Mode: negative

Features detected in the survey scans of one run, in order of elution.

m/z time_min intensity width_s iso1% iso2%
132.869 15.58 1.5e1 7 - -
905.699 15.58 1.4e1 5 - -
439.345 15.59 1.2e1 3 - -
668.522 15.61 1.4e1 3 - -
274.788 15.61 1.0e1 6 - -
496.328 15.61 1.0e1 4 - -
1120.867 15.62 1.5e1 2 - -
206.824 15.62 1.5e1 5 - -
264.161 15.62 1.4e1 5 - -
184.864 15.62 1.4e1 3 - -
101.931 15.63 3.2e1 14 - -
713.504 15.63 1.7e1 4 - -
208.828 15.64 2.8e1 3 - -
684.512 15.64 4.3e1 6 - -
306.751 15.64 1.8e1 8 - -
153.869 15.64 1.7e1 5 - -
685.529 15.65 2.6e1 2 - -
897.693 15.65 1.4e1 6 - -
160.840 15.66 5.1e1 10 - -
425.275 15.66 3.1e1 6 - -
904.663 15.66 2.4e1 4 - -
183.859 15.66 1.6e1 7 - -
725.508 15.66 1.6e1 4 - -
905.689 15.67 2.0e1 6 - -
805.638 15.67 1.1e1 4 - -
136.889 15.68 3.7e1 3 - -
713.492 15.68 2.3e1 6 - -
707.538 15.68 8.0e0 4 - -
221.839 15.69 1.9e1 6 - -
1027.611 15.69 8.1e0 7 - -
216.855 15.69 2.6e1 5 - -
264.168 15.69 1.8e1 8 - -
711.478 15.69 1.5e1 5 - -
874.698 15.69 1.3e1 4 - -
871.664 15.69 7.1e0 3 - -
135.893 15.70 1.7e1 4 - -
153.877 15.71 1.5e1 5 - -
170.833 15.72 3.5e1 17 - -
479.360 15.72 2.8e1 4 - -
306.745 15.72 2.2e1 7 - -
118.927 15.72 2.0e1 5 - -
525.358 15.72 1.1e1 3 - -
437.341 15.73 3.3e1 9 - -
168.833 15.74 2.8e1 5 - -
481.333 15.75 5.2e1 7 - -
889.686 15.75 2.6e1 4 - -
123.901 15.75 1.2e1 7 - -
925.689 15.75 1.2e1 3 - -
125.929 15.77 3.5e1 20 - -
132.871 15.77 1.2e1 3 - -
925.238 15.78 2.6e1 5 - -
727.508 15.78 2.0e1 4 - -
127.875 15.78 1.7e1 6 - -
831.632 15.79 3.0e1 15 - -
698.506 15.79 3.0e1 7 - -
174.831 15.79 1.6e1 10 - -
714.511 15.80 1.3e1 7 - -
1077.776 15.80 2.8e1 6 - -
573.439 15.81 3.9e1 5 - -
293.181 15.81 3.4e1 4 - -
495.111 15.81 3.3e1 9 - -
667.494 15.81 2.0e1 8 - -
943.708 15.81 1.6e1 5 - -
497.102 15.81 1.5e1 7 - -
991.763 15.81 1.1e1 3 - -
355.157 15.82 4.8e1 4 - -
669.513 15.83 4.9e1 8 - -
627.447 15.83 4.4e1 3 - -
1078.784 15.83 2.3e1 13 - -
846.618 15.83 2.2e1 5 - -
614.402 15.83 2.2e1 5 - -
118.928 15.83 1.9e1 10 - -
184.860 15.83 1.8e1 5 - -
132.865 15.83 1.3e1 5 - -
932.653 15.83 1.1e1 6 - -
277.147 15.83 1.1e1 4 - -
357.163 15.84 3.2e1 5 - -
395.262 15.84 2.9e1 4 - -
889.698 15.84 2.3e1 4 - -
225.800 15.84 1.0e1 6 - -
136.891 15.85 5.3e1 12 - -
144.919 15.85 2.7e1 4 - -
410.273 15.85 2.3e1 4 - -
114.933 15.85 2.3e1 9 - -
374.139 15.85 1.9e1 4 - -
653.465 15.85 1.0e1 5 - -
916.706 15.86 3.1e1 4 - -
221.842 15.86 2.9e1 4 - -
686.514 15.86 2.4e1 5 - -
356.158 15.86 1.9e1 3 - -
926.243 15.86 1.7e1 5 - -
670.511 15.86 2.4e1 6 - -
172.830 15.86 1.7e1 4 - -
183.854 15.86 1.3e1 5 - -
496.111 15.87 3.4e1 3 - -
153.869 15.87 2.4e1 5 - -
485.282 15.88 4.5e1 11 - -
845.611 15.88 4.0e1 7 - -
293.176 15.88 3.3e1 7 - -
873.674 15.88 2.4e1 8 - -
925.224 15.88 2.2e1 9 - -
714.474 15.88 1.4e1 4 - -
495.332 15.89 4.7e1 10 - -
1120.853 15.89 2.7e1 9 - -
702.532 15.90 3.0e1 12 - -
325.175 15.90 1.9e1 5 - -
125.871 15.90 1.7e1 7 - -
406.273 15.91 3.6e1 7 - -
466.343 15.91 2.5e1 10 - -
917.673 15.91 2.3e1 4 - -
627.445 15.91 4.0e1 7 - -
113.927 15.91 3.1e1 11 - -
667.519 15.91 2.0e1 6 - -
241.794 15.91 1.9e1 6 - -
961.620 15.91 1.2e1 4 - -
1119.848 15.92 3.1e1 7 - -
168.836 15.92 1.7e1 5 - -
321.213 15.92 1.7e1 3 - -
469.315 15.93 3.9e1 6 - -
772.448 15.93 3.0e1 4 - -
216.850 15.93 2.1e1 5 - -
208.825 15.93 1.7e1 5 - -
164.835 15.94 3.7e1 6 - -
859.616 15.94 1.4e1 5 - -
295.740 15.94 1.0e1 8 - -
234.816 15.95 3.0e1 8 - -
897.675 15.95 2.4e1 8 - -
221.840 15.96 3.2e1 4 - -
889.684 15.96 3.1e1 6 - -
628.445 15.96 2.3e1 10 - -
127.874 15.96 1.8e1 6 - -
153.867 15.97 2.5e1 5 - -
201.846 15.97 2.2e1 4 - -
486.290 15.97 1.4e1 7 - -
438.349 15.97 8.1e0 4 - -
1027.544 15.97 3.0e1 4 - -
711.518 15.97 2.5e1 4 - -
437.337 15.98 3.5e1 12 - -
567.233 15.98 1.7e1 5 - -
494.110 15.99 4.0e1 14 - -
1077.780 16.00 3.5e1 7 - -
155.868 16.00 2.1e1 9 - -
132.867 16.00 1.8e1 12 - -
264.167 16.01 2.6e1 5 - -
713.184 16.01 2.5e1 8 - -
698.512 16.01 2.4e1 6 - -
1021.708 16.01 9.1e0 5 - -
216.855 16.02 1.7e1 4 - -
775.412 16.02 1.1e1 4 - -
492.114 16.03 4.4e1 12 - -
773.434 16.03 2.2e1 5 - -
321.211 16.03 2.2e1 3 - -
114.938 16.03 1.7e1 7 - -
465.326 16.04 4.6e1 3 - -
711.509 16.04 3.4e1 3 - -
243.797 16.04 1.3e1 6 - -
627.435 16.05 3.2e1 4 - -
410.280 16.05 2.1e1 6 - -
682.525 16.05 1.4e1 5 - -
744.406 16.05 1.4e1 6 - -
873.675 16.06 3.3e1 6 - -
521.323 16.06 3.0e1 3 - -
153.870 16.06 2.9e1 7 - -
525.396 16.06 1.5e1 4 - -
496.096 16.07 1.8e1 7 - -
1014.535 16.07 1.4e1 8 - -
225.803 16.07 1.4e1 6 - -
884.660 16.07 1.1e1 5 - -
811.389 16.08 4.5e1 7 - -
125.928 16.08 3.5e1 28 - -
1078.790 16.08 2.6e1 7 66 -
861.640 16.08 1.3e1 5 - -
101.930 16.08 3.2e1 8 - -
437.350 16.08 3.0e1 4 - -
772.410 16.08 2.7e1 4 - -
898.672 16.08 2.0e1 5 - -
712.492 16.08 1.9e1 3 - -
1062.537 16.08 1.5e1 7 - -
806.625 16.08 1.3e1 3 - -
221.838 16.09 4.5e1 11 - -
425.374 16.09 2.6e1 5 - -
713.170 16.09 2.5e1 5 - -
781.381 16.09 2.0e1 4 - -
920.464 16.09 1.1e1 4 - -
686.500 16.10 3.5e1 5 - -
527.436 16.10 2.6e1 4 - -
172.831 16.10 1.9e1 5 - -
714.527 16.10 1.2e1 4 - -
1063.741 16.12 2.4e1 6 - -
782.365 16.12 2.3e1 5 - -
482.330 16.12 2.2e1 3 - -
930.726 16.13 2.1e1 5 - -
406.271 16.13 4.7e1 13 - -
871.667 16.13 1.9e1 4 - -
118.929 16.13 1.3e1 4 - -
669.506 16.14 4.8e1 5 - -
144.922 16.14 2.9e1 12 - -
875.696 16.14 1.9e1 3 - -
889.703 16.15 3.4e1 6 - -
1063.772 16.15 3.0e1 8 - -
